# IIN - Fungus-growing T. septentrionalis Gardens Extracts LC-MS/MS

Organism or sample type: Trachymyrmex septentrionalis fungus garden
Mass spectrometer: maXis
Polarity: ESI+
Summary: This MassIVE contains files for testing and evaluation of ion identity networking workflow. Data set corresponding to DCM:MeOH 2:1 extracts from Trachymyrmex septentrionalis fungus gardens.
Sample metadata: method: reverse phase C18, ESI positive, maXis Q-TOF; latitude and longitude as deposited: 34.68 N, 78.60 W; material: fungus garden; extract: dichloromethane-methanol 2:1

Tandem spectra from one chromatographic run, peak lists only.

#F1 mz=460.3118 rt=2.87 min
<peaks>
[120.087,11]
[133.087,100]
[170.079,13]
[177.112,34]
[178.116,23]
[183.109,10]
[186.927,13]
[189.122,12]
[198.123,10]
[211.052,10]
[211.099,13]
[221.138,9]
[227.100,15]
[244.166,10]
[249.152,9]
[306.045,11]
[342.138,10]
[344.210,9]
[350.128,16]
[371.229,11]
[404.129,10]
[415.262,38]
</peaks>

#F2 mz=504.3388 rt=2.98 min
<peaks>
[115.090,10]
[129.102,9]
[133.085,100]
[141.054,10]
[173.048,9]
[175.968,9]
[177.115,21]
[185.132,8]
[211.144,8]
[217.154,9]
[229.105,8]
[229.135,7]
[250.151,9]
[257.134,15]
[258.088,8]
[262.935,8]
[283.075,11]
[327.229,7]
[387.202,9]
[398.277,7]
[415.097,7]
[459.285,30]
</peaks>

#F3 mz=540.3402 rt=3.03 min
<peaks>
[98.066,18]
[127.059,9]
[169.074,12]
[183.149,14]
[184.151,17]
[195.119,9]
[207.126,10]
[211.145,31]
[212.144,11]
[216.149,10]
[226.119,10]
[308.202,18]
[315.174,10]
[319.101,9]
[330.205,23]
[356.102,11]
[372.146,11]
[393.291,10]
[398.124,10]
[427.256,100]
[428.256,21]
[429.088,12]
</peaks>

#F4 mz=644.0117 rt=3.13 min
<peaks>
[116.071,14]
[195.017,17]
[203.064,17]
[203.101,15]
[271.923,15]
[282.152,17]
[286.937,14]
[296.158,14]
[300.025,15]
[311.122,14]
[316.121,14]
[330.187,14]
[435.986,13]
[539.998,20]
[541.027,15]
[543.028,17]
[562.031,20]
[582.033,17]
[602.021,100]
[604.023,15]
[639.986,14]
[644.017,68]
</peaks>

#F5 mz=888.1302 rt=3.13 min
<peaks>
[188.108,11]
[214.915,8]
[231.116,9]
[267.094,8]
[269.117,9]
[271.127,12]
[440.147,9]
[470.957,16]
[497.238,13]
[498.970,8]
[512.131,9]
[533.171,9]
[535.671,10]
[560.614,10]
[563.142,11]
[592.127,10]
[623.647,12]
[628.045,9]
[644.015,100]
[645.011,11]
[645.990,11]
[755.091,8]
</peaks>

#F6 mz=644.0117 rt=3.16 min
<peaks>
[181.128,15]
[185.091,17]
[209.130,19]
[216.125,16]
[218.068,21]
[226.122,20]
[248.821,16]
[335.161,17]
[342.224,22]
[355.203,18]
[365.224,15]
[498.011,16]
[502.195,16]
[507.974,15]
[525.081,17]
[539.995,18]
[556.281,17]
[579.260,16]
[582.013,29]
[602.026,100]
[603.026,29]
[644.009,29]
</peaks>

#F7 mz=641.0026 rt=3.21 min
<peaks>
[195.120,10]
[213.123,13]
[214.137,9]
[296.107,8]
[300.186,7]
[306.996,8]
[332.123,9]
[350.021,6]
[357.773,8]
[383.004,7]
[454.855,7]
[459.025,8]
[465.017,7]
[484.909,7]
[503.239,7]
[540.000,8]
[544.884,8]
[563.088,7]
[602.023,100]
[603.027,14]
[630.755,9]
[641.000,35]
</peaks>

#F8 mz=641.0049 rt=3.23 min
<peaks>
[183.143,13]
[297.983,13]
[344.156,15]
[370.253,13]
[371.220,10]
[431.293,9]
[456.023,10]
[469.801,9]
[525.245,9]
[530.306,9]
[539.077,9]
[539.998,12]
[562.005,16]
[567.243,12]
[571.987,10]
[591.368,16]
[602.024,100]
[603.041,22]
[604.033,19]
[613.092,10]
[638.413,17]
[639.253,9]
</peaks>

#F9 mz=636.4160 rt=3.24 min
<peaks>
[133.085,100]
[159.099,7]
[175.102,20]
[177.111,53]
[178.119,15]
[179.130,7]
[183.150,7]
[309.190,13]
[310.200,8]
[327.197,8]
[328.102,7]
[334.070,11]
[415.116,10]
[491.283,7]
[539.602,7]
[549.846,11]
[585.251,10]
[591.355,28]
[592.357,8]
[602.020,11]
[619.143,12]
[636.423,47]
</peaks>

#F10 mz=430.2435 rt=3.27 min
<peaks>
[95.089,3]
[99.047,5]
[102.093,8]
[115.040,14]
[123.119,12]
[159.066,44]
[216.123,100]
[217.126,13]
[242.133,4]
[430.249,6]
</peaks>

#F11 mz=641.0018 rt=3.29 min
<peaks>
[185.094,8]
[214.116,9]
[217.086,15]
[229.155,8]
[283.100,8]
[292.192,11]
[297.115,8]
[300.083,8]
[368.914,8]
[411.255,8]
[454.995,8]
[456.012,8]
[500.974,11]
[516.740,8]
[518.001,18]
[532.435,8]
[562.011,15]
[582.024,9]
[583.030,9]
[587.247,8]
[602.020,100]
[639.427,14]
</peaks>

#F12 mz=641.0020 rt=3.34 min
<peaks>
[134.088,12]
[138.095,14]
[164.030,10]
[212.116,11]
[282.219,12]
[323.177,10]
[358.668,11]
[465.834,12]
[541.002,10]
[564.166,10]
[580.263,11]
[581.982,11]
[583.097,12]
[601.163,12]
[602.032,100]
[602.260,12]
[603.011,18]
[603.039,26]
[611.084,13]
[622.030,21]
[639.424,17]
[640.996,16]
</peaks>

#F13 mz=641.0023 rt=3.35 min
<peaks>
[197.132,10]
[229.156,10]
[299.991,10]
[313.261,15]
[329.216,12]
[330.216,19]
[411.254,17]
[418.487,14]
[502.001,11]
[511.213,11]
[520.663,15]
[528.206,11]
[540.013,18]
[577.959,11]
[582.014,10]
[602.025,100]
[603.036,9]
[622.401,9]
[637.958,19]
[639.397,10]
[639.440,10]
[640.999,10]
</peaks>

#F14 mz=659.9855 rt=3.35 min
<peaks>
[134.946,7]
[184.155,6]
[208.106,6]
[238.120,7]
[300.152,7]
[342.687,7]
[366.819,6]
[373.978,9]
[431.235,5]
[441.254,8]
[445.154,6]
[472.177,6]
[518.024,6]
[549.634,8]
[602.020,14]
[603.040,12]
[604.039,6]
[622.024,7]
[639.953,10]
[641.516,6]
[657.371,100]
[658.371,32]
</peaks>

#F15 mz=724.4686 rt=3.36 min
<peaks>
[113.057,6]
[133.088,100]
[166.157,5]
[169.098,6]
[177.114,31]
[265.167,7]
[295.052,5]
[326.170,7]
[327.203,7]
[341.234,6]
[353.224,6]
[354.231,6]
[384.842,6]
[511.219,5]
[573.311,6]
[583.099,6]
[602.012,8]
[667.472,7]
[679.410,11]
[693.922,6]
[704.756,6]
[724.474,44]
</peaks>

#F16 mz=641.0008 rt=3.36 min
<peaks>
[229.152,34]
[265.152,12]
[279.726,15]
[282.104,13]
[292.205,16]
[294.174,16]
[297.115,13]
[313.190,18]
[330.198,12]
[339.102,14]
[364.084,17]
[376.248,17]
[380.157,20]
[411.202,12]
[411.302,13]
[506.248,12]
[547.232,14]
[554.055,14]
[582.035,24]
[601.970,13]
[602.020,100]
[603.025,12]
</peaks>

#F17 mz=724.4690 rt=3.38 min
<peaks>
[119.050,11]
[133.067,14]
[133.088,100]
[155.077,12]
[155.121,13]
[177.113,42]
[212.108,12]
[221.136,25]
[245.131,10]
[263.149,10]
[310.214,12]
[351.136,13]
[359.126,12]
[397.252,16]
[436.192,12]
[471.122,12]
[497.154,14]
[506.201,13]
[543.281,13]
[603.008,10]
[696.947,11]
[724.469,92]
</peaks>

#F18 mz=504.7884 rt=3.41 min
<peaks>
[133.067,15]
[178.096,14]
[203.101,17]
[213.094,24]
[213.130,14]
[218.995,21]
[226.122,45]
[230.115,100]
[231.118,18]
[232.094,14]
[255.100,20]
[274.149,16]
[300.932,13]
[307.153,17]
[321.289,17]
[343.156,13]
[382.142,15]
[395.993,19]
[410.281,27]
[423.268,19]
[438.292,44]
[468.248,46]
</peaks>

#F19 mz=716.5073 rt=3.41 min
<peaks>
[159.058,13]
[218.066,14]
[298.197,13]
[383.172,15]
[450.858,15]
[526.195,12]
[543.953,14]
[562.012,21]
[566.140,13]
[602.018,100]
[622.027,13]
[630.992,18]
[641.000,30]
[644.006,15]
[659.967,13]
[678.040,12]
[679.972,16]
[680.062,13]
[680.981,15]
[691.299,13]
[697.999,37]
[713.396,23]
</peaks>

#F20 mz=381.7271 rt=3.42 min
<peaks>
[102.069,14]
[118.963,20]
[121.102,15]
[132.083,15]
[133.087,100]
[144.074,26]
[166.093,18]
[177.114,46]
[178.119,21]
[196.088,27]
[206.096,15]
[221.140,21]
[226.064,15]
[233.072,25]
[240.119,18]
[260.891,21]
[265.159,17]
[287.149,16]
[306.147,15]
[336.204,15]
[359.187,34]
[365.146,22]
</peaks>

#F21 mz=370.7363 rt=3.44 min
<peaks>
[124.079,29]
[133.087,100]
[144.084,35]
[177.109,57]
[178.119,29]
[186.010,30]
[203.087,26]
[221.171,28]
[242.047,23]
[280.987,24]
[289.986,27]
[300.689,31]
[304.102,25]
[309.983,26]
[310.981,32]
[329.086,23]
[353.957,24]
</peaks>

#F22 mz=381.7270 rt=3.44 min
<peaks>
[102.070,49]
[131.075,65]
[133.090,100]
[134.092,36]
[144.073,90]
[177.113,56]
[194.114,34]
[196.092,98]
[207.067,37]
[217.103,56]
[230.097,33]
[240.109,47]
[277.095,44]
[277.133,48]
[289.992,37]
[311.003,34]
[337.168,31]
[349.010,33]
[355.029,35]
[359.170,70]
[359.684,32]
[367.231,46]
</peaks>

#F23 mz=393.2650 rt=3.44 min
<peaks>
[120.078,83]
[135.080,55]
[146.058,66]
[149.029,84]
[156.087,74]
[156.882,78]
[177.113,65]
[204.887,58]
[213.107,55]
[219.126,63]
[239.116,75]
[252.068,63]
[262.113,58]
[263.135,77]
[270.980,62]
[272.096,80]
[281.118,100]
[290.059,53]
[290.993,84]
[308.982,81]
[313.044,75]
[331.185,56]
</peaks>

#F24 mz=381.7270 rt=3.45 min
<peaks>
[111.118,63]
[116.966,100]
[169.122,54]
[175.091,54]
[177.113,56]
[178.098,53]
[214.096,60]
[217.104,40]
[221.134,39]
[251.081,52]
[284.182,44]
[295.189,49]
[303.047,63]
[306.151,45]
[317.207,50]
[320.072,63]
[321.155,65]
[324.126,79]
[331.177,40]
[352.100,62]
[359.186,56]
[379.201,44]
</peaks>

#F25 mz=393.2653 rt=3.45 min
<peaks>
[120.083,39]
[133.090,89]
[149.023,100]
[212.099,36]
[281.048,29]
[287.155,59]
[288.871,51]
[293.193,55]
[294.946,26]
[299.099,39]
[302.151,20]
[304.138,38]
[309.088,52]
[333.042,33]
[351.122,44]
</peaks>

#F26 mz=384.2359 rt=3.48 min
<peaks>
[99.967,13]
[102.069,74]
[103.069,12]
[111.072,29]
[113.048,11]
[133.086,100]
[140.070,14]
[146.100,10]
[150.127,16]
[155.103,14]
[177.112,33]
[183.111,15]
[188.072,11]
[208.114,12]
[235.180,17]
[244.964,11]
[271.994,11]
[283.167,10]
[284.114,13]
[318.251,12]
[323.226,19]
[341.233,11]
</peaks>

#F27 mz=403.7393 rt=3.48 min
<peaks>
[116.070,9]
[132.073,16]
[133.088,100]
[133.115,9]
[144.077,19]
[166.091,9]
[174.077,11]
[175.099,19]
[177.113,45]
[196.086,16]
[207.052,9]
[217.108,10]
[218.138,11]
[221.140,17]
[233.071,20]
[240.113,16]
[277.088,8]
[284.108,11]
[284.152,10]
[303.137,10]
[321.127,8]
[351.032,9]
</peaks>

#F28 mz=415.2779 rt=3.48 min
<peaks>
[133.086,100]
[146.095,38]
[159.079,21]
[167.998,41]
[175.091,22]
[177.114,45]
[178.097,18]
[221.140,19]
[223.153,21]
[227.092,19]
[232.070,19]
[249.103,54]
[259.082,16]
[265.063,28]
[302.144,22]
[307.122,21]
[308.055,32]
[319.083,29]
[333.113,19]
[338.117,17]
[365.080,16]
[410.714,19]
</peaks>

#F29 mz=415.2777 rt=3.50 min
<peaks>
[133.084,41]
[148.077,52]
[167.975,36]
[167.999,41]
[169.021,35]
[173.108,32]
[177.113,100]
[215.061,30]
[215.143,27]
[221.103,28]
[229.141,31]
[241.840,30]
[249.092,57]
[253.031,38]
[283.949,42]
[304.129,27]
[319.005,39]
[332.213,29]
[332.870,32]
[372.694,97]
[399.358,33]
[408.681,27]
</peaks>

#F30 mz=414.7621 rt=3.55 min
<peaks>
[111.075,23]
[133.086,100]
[134.088,15]
[146.096,16]
[177.115,11]
[188.096,14]
[195.125,11]
[216.127,12]
[222.105,11]
[222.141,12]
[233.076,14]
[233.103,11]
[264.165,13]
[292.105,12]
[306.897,12]
[334.078,16]
[336.218,12]
[364.108,17]
[372.122,12]
[372.220,11]
[384.184,11]
[413.154,12]
</peaks>

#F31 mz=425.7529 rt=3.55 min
<peaks>
[117.090,19]
[131.065,24]
[132.082,22]
[133.085,100]
[134.094,19]
[144.077,21]
[175.103,19]
[177.107,33]
[177.143,18]
[178.116,24]
[221.142,51]
[222.157,19]
[226.004,23]
[240.098,19]
[261.132,19]
[266.157,19]
[283.182,18]
[293.042,20]
[297.971,22]
[328.956,18]
[333.107,20]
[424.223,18]
</peaks>

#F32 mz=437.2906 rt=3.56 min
<peaks>
[128.068,31]
[133.086,100]
[134.120,36]
[155.094,29]
[161.995,32]
[177.113,62]
[195.128,40]
[223.144,37]
[229.051,41]
[242.162,32]
[249.033,26]
[267.053,36]
[313.124,28]
[326.979,44]
[346.066,35]
[347.189,28]
[359.050,31]
[359.168,29]
[370.183,34]
[379.210,54]
[390.865,25]
[435.227,32]
</peaks>

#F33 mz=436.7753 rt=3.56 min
<peaks>
[115.077,8]
[131.072,9]
[133.087,100]
[134.091,14]
[135.093,8]
[138.972,10]
[160.991,9]
[176.870,9]
[177.115,84]
[178.113,10]
[183.120,8]
[195.101,8]
[221.137,18]
[247.141,8]
[263.143,9]
[267.124,8]
[268.898,9]
[283.176,10]
[286.192,9]
[294.907,11]
[309.193,18]
[435.269,8]
</peaks>

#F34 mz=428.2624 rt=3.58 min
<peaks>
[102.068,15]
[103.072,5]
[111.076,7]
[113.060,5]
[124.082,15]
[132.078,6]
[133.087,100]
[134.089,8]
[146.097,4]
[153.077,4]
[175.100,6]
[177.113,35]
[178.116,4]
[197.137,5]
[221.138,8]
[241.116,4]
[241.939,5]
[276.077,5]
[300.090,4]
[379.117,4]
[409.186,4]
[410.218,5]
</peaks>

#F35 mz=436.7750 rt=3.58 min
<peaks>
[102.069,10]
[111.074,17]
[113.062,9]
[124.084,21]
[133.086,100]
[134.093,17]
[144.079,7]
[155.099,7]
[159.102,11]
[177.116,39]
[179.007,8]
[199.129,12]
[219.127,11]
[221.135,21]
[239.148,10]
[265.172,20]
[271.076,9]
[311.069,7]
[313.128,7]
[326.684,11]
[371.221,8]
[397.189,7]
</peaks>

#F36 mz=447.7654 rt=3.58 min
<peaks>
[124.075,10]
[131.071,13]
[133.085,100]
[134.090,18]
[155.099,12]
[173.107,9]
[175.102,16]
[177.112,61]
[178.117,9]
[195.124,8]
[199.095,12]
[217.112,9]
[218.101,12]
[221.143,29]
[261.131,12]
[262.117,8]
[265.166,12]
[277.099,10]
[287.145,8]
[391.197,8]
[425.211,12]
[425.723,13]
</peaks>

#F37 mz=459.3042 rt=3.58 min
<peaks>
[133.042,6]
[133.087,100]
[134.089,12]
[169.122,7]
[178.086,7]
[179.122,10]
[182.096,13]
[183.062,14]
[197.090,8]
[217.070,8]
[219.131,7]
[220.130,11]
[221.136,9]
[222.150,13]
[231.893,7]
[334.986,5]
[352.132,6]
[359.027,6]
[371.223,9]
[400.301,7]
[431.192,5]
[447.742,7]
</peaks>

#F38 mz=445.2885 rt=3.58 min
<peaks>
[115.081,9]
[133.087,100]
[134.093,9]
[144.080,15]
[166.088,8]
[177.113,52]
[178.112,9]
[188.102,13]
[190.054,8]
[221.140,9]
[223.163,9]
[227.109,8]
[241.847,8]
[270.133,9]
[287.147,12]
[306.150,10]
[310.183,8]
[328.112,8]
[391.206,10]
[398.264,9]
[425.731,14]
[437.234,9]
</peaks>

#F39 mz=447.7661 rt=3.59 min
<peaks>
[102.073,45]
[124.082,64]
[133.084,100]
[141.072,22]
[143.067,27]
[143.111,21]
[144.082,47]
[146.095,28]
[155.101,23]
[166.095,42]
[177.113,81]
[203.135,23]
[233.073,21]
[283.185,44]
[284.139,40]
[293.144,25]
[349.185,36]
[392.196,20]
[393.208,30]
[425.224,22]
[427.283,24]
[446.177,22]
</peaks>

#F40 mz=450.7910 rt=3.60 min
<peaks>
[133.088,100]
[144.044,39]
[149.027,37]
[150.057,42]
[169.064,35]
[173.114,35]
[177.122,66]
[189.060,45]
[199.135,42]
[215.145,45]
[216.935,37]
[229.136,30]
[229.155,33]
[243.218,32]
[250.087,53]
[259.002,39]
[269.133,31]
[313.839,34]
[341.232,46]
[342.237,31]
[354.831,33]
[395.051,33]
</peaks>

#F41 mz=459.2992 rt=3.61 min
<peaks>
[95.049,7]
[102.069,12]
[111.075,6]
[133.088,100]
[134.082,7]
[135.099,10]
[146.089,10]
[177.115,38]
[213.080,8]
[219.128,8]
[238.168,7]
[249.114,6]
[303.109,7]
[310.995,8]
[327.201,10]
[331.229,7]
[348.168,7]
[368.111,8]
[381.190,8]
[400.059,7]
[417.095,6]
[436.077,6]
</peaks>

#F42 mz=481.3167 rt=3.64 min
<peaks>
[133.084,100]
[177.115,92]
[200.995,84]
[219.124,40]
[221.941,45]
[245.149,37]
[249.143,37]
[259.148,52]
[289.153,64]
[318.162,42]
[325.055,55]
[330.108,47]
[346.813,46]
[347.140,43]
[354.920,71]
[367.135,41]
[375.196,75]
[383.012,40]
[419.211,46]
[419.255,50]
[450.248,58]
[463.727,49]
</peaks>

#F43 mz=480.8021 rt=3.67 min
<peaks>
[102.066,7]
[117.087,10]
[124.084,9]
[131.072,17]
[133.086,100]
[134.087,7]
[135.102,7]
[144.077,14]
[146.088,11]
[155.099,7]
[177.113,90]
[178.118,9]
[210.082,7]
[214.917,6]
[219.138,6]
[221.138,21]
[222.955,8]
[261.127,6]
[277.092,7]
[327.208,7]
[435.228,7]
[472.291,7]
</peaks>

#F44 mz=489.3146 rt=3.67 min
<peaks>
[102.071,17]
[113.061,8]
[133.087,100]
[134.087,10]
[144.079,9]
[155.101,8]
[166.091,17]
[175.094,13]
[177.110,59]
[199.133,8]
[210.122,12]
[218.098,8]
[221.138,23]
[229.147,7]
[262.125,12]
[287.152,14]
[309.299,7]
[328.160,8]
[435.217,8]
[436.992,6]
[463.249,8]
[469.251,10]
</peaks>

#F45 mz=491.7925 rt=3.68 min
<peaks>
[102.067,18]
[133.085,100]
[134.072,8]
[177.114,36]
[180.062,9]
[188.102,8]
[210.111,7]
[216.029,8]
[221.142,20]
[239.149,8]
[258.039,8]
[265.169,9]
[294.996,10]
[308.095,10]
[309.195,9]
[375.213,11]
[408.973,8]
[413.485,9]
[419.223,8]
[420.190,7]
[420.460,8]
[435.222,12]
</peaks>

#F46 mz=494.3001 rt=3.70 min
<peaks>
[102.069,8]
[111.074,4]
[113.053,4]
[115.077,7]
[124.078,9]
[131.072,4]
[133.087,100]
[134.087,4]
[144.079,7]
[151.104,4]
[159.101,6]
[166.090,6]
[170.061,4]
[177.115,51]
[221.144,9]
[261.125,4]
[264.094,5]
[341.141,5]
[369.050,4]
[376.949,4]
[474.936,4]
[491.253,5]
</peaks>

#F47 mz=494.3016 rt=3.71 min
<peaks>
[102.069,21]
[117.075,4]
[124.080,7]
[127.123,4]
[129.102,3]
[131.072,10]
[133.087,100]
[134.090,6]
[146.095,5]
[155.103,6]
[159.099,5]
[177.112,43]
[178.116,8]
[214.932,5]
[221.138,9]
[262.787,4]
[283.190,4]
[290.155,4]
[304.193,4]
[345.081,5]
[362.917,4]
[399.149,4]
</peaks>

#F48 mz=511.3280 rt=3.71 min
<peaks>
[102.070,13]
[124.084,21]
[131.075,9]
[133.087,100]
[177.113,70]
[178.120,6]
[218.102,5]
[219.125,5]
[221.141,27]
[222.134,8]
[246.147,5]
[254.149,7]
[284.136,7]
[306.153,5]
[385.047,5]
[396.820,6]
[423.701,5]
[472.277,5]
[476.276,5]
[479.243,8]
[485.314,7]
[491.779,5]
</peaks>

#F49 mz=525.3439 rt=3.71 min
<peaks>
[128.075,21]
[133.087,100]
[136.088,28]
[164.008,17]
[177.113,73]
[177.155,18]
[181.101,21]
[213.130,25]
[219.126,18]
[220.136,24]
[223.187,20]
[230.099,23]
[233.077,26]
[240.140,17]
[303.137,33]
[314.150,16]
[323.139,17]
[346.072,17]
[358.730,24]
[399.023,17]
[459.040,19]
[505.321,20]
</peaks>

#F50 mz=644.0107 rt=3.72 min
<peaks>
[128.071,9]
[146.100,18]
[177.111,11]
[181.105,10]
[181.132,9]
[251.936,12]
[291.140,10]
[310.181,10]
[434.013,9]
[504.771,13]
[518.004,17]
[539.976,10]
[544.945,11]
[582.019,15]
[599.932,14]
[599.965,10]
[602.022,100]
[603.046,18]
[604.032,9]
[604.335,9]
[604.850,10]
[644.008,43]
</peaks>

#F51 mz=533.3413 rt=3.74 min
<peaks>
[115.074,5]
[124.080,5]
[131.072,5]
[133.087,100]
[134.088,8]
[144.077,26]
[146.094,7]
[155.102,13]
[166.098,9]
[177.113,75]
[178.120,6]
[179.126,6]
[199.124,5]
[221.140,20]
[222.146,5]
[239.150,7]
[240.151,6]
[265.168,7]
[283.179,8]
[309.189,8]
[419.227,7]
[525.284,8]
</peaks>

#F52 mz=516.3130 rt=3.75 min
<peaks>
[102.069,32]
[103.072,10]
[111.084,6]
[113.886,6]
[124.083,19]
[131.069,5]
[133.086,100]
[133.116,6]
[134.088,11]
[146.096,6]
[168.111,10]
[177.117,31]
[178.114,6]
[221.137,7]
[222.138,5]
[236.139,6]
[239.150,8]
[331.187,6]
[377.955,6]
[426.145,6]
[447.737,5]
[513.272,8]
</peaks>

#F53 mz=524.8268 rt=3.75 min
<peaks>
[117.096,9]
[124.084,26]
[131.069,11]
[133.087,100]
[135.090,23]
[153.088,11]
[169.148,11]
[177.116,61]
[178.123,12]
[196.140,9]
[199.124,11]
[221.141,35]
[239.146,11]
[241.059,10]
[265.170,13]
[313.213,11]
[331.172,14]
[373.127,12]
[377.039,11]
[407.887,11]
[439.891,9]
[507.838,11]
</peaks>

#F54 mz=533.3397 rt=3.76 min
<peaks>
[113.062,10]
[124.084,12]
[133.086,100]
[135.094,10]
[144.081,10]
[146.094,11]
[157.101,10]
[177.112,82]
[196.090,10]
[199.093,8]
[221.144,36]
[222.148,17]
[239.150,8]
[287.151,10]
[319.125,10]
[463.239,7]
[479.251,9]
[493.537,8]
[501.243,8]
[523.265,9]
[525.290,9]
[525.346,9]
</peaks>

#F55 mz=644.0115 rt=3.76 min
<peaks>
[128.074,15]
[177.097,12]
[298.976,14]
[307.069,15]
[315.171,12]
[363.091,12]
[390.962,14]
[393.297,11]
[431.002,15]
[501.979,11]
[509.228,11]
[524.195,16]
[551.011,12]
[562.051,15]
[581.284,13]
[582.009,11]
[598.005,12]
[599.721,17]
[602.028,60]
[603.065,20]
[639.969,21]
[644.003,100]
</peaks>

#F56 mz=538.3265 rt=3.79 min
<peaks>
[102.069,12]
[108.052,9]
[111.071,8]
[117.090,7]
[124.081,9]
[133.087,100]
[155.099,9]
[168.107,11]
[169.131,7]
[173.118,10]
[177.114,13]
[178.116,12]
[229.009,8]
[239.137,9]
[328.098,9]
[328.138,8]
[394.202,9]
[397.680,8]
[449.717,8]
[476.306,8]
[530.763,7]
[535.288,8]
</peaks>

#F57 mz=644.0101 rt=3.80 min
<peaks>
[148.074,13]
[160.077,13]
[243.069,11]
[306.166,11]
[339.210,14]
[366.111,12]
[393.291,12]
[415.163,12]
[424.204,12]
[444.192,12]
[492.996,11]
[520.010,13]
[528.159,12]
[565.272,11]
[578.814,13]
[582.025,27]
[582.070,13]
[591.319,16]
[602.029,48]
[604.033,17]
[619.973,12]
[644.010,100]
</peaks>

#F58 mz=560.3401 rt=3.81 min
<peaks>
[102.069,12]
[131.069,8]
[133.088,100]
[146.092,6]
[155.099,17]
[177.115,50]
[178.116,9]
[179.128,5]
[188.110,5]
[199.118,6]
[221.133,8]
[257.935,5]
[259.973,5]
[263.924,5]
[265.172,7]
[388.898,8]
[390.905,10]
[392.899,6]
[404.395,5]
[409.909,5]
[410.903,5]
[557.804,6]
</peaks>

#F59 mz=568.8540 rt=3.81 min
<peaks>
[102.068,14]
[116.078,4]
[124.084,13]
[130.990,4]
[133.088,100]
[134.090,11]
[144.078,4]
[155.102,14]
[166.094,4]
[168.105,3]
[175.098,5]
[177.113,51]
[186.021,4]
[199.131,4]
[221.139,8]
[239.151,5]
[283.184,4]
[309.189,6]
[331.172,6]
[332.123,4]
[372.958,5]
[537.303,4]
</peaks>

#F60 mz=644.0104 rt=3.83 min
<peaks>
[213.132,16]
[267.105,18]
[283.728,15]
[305.078,13]
[311.957,16]
[312.168,12]
[351.956,13]
[358.068,14]
[391.147,12]
[429.053,12]
[455.998,13]
[457.194,14]
[518.006,14]
[538.022,15]
[539.996,14]
[579.771,12]
[582.329,14]
[602.022,69]
[603.018,37]
[604.352,12]
[640.989,13]
[644.008,100]
</peaks>
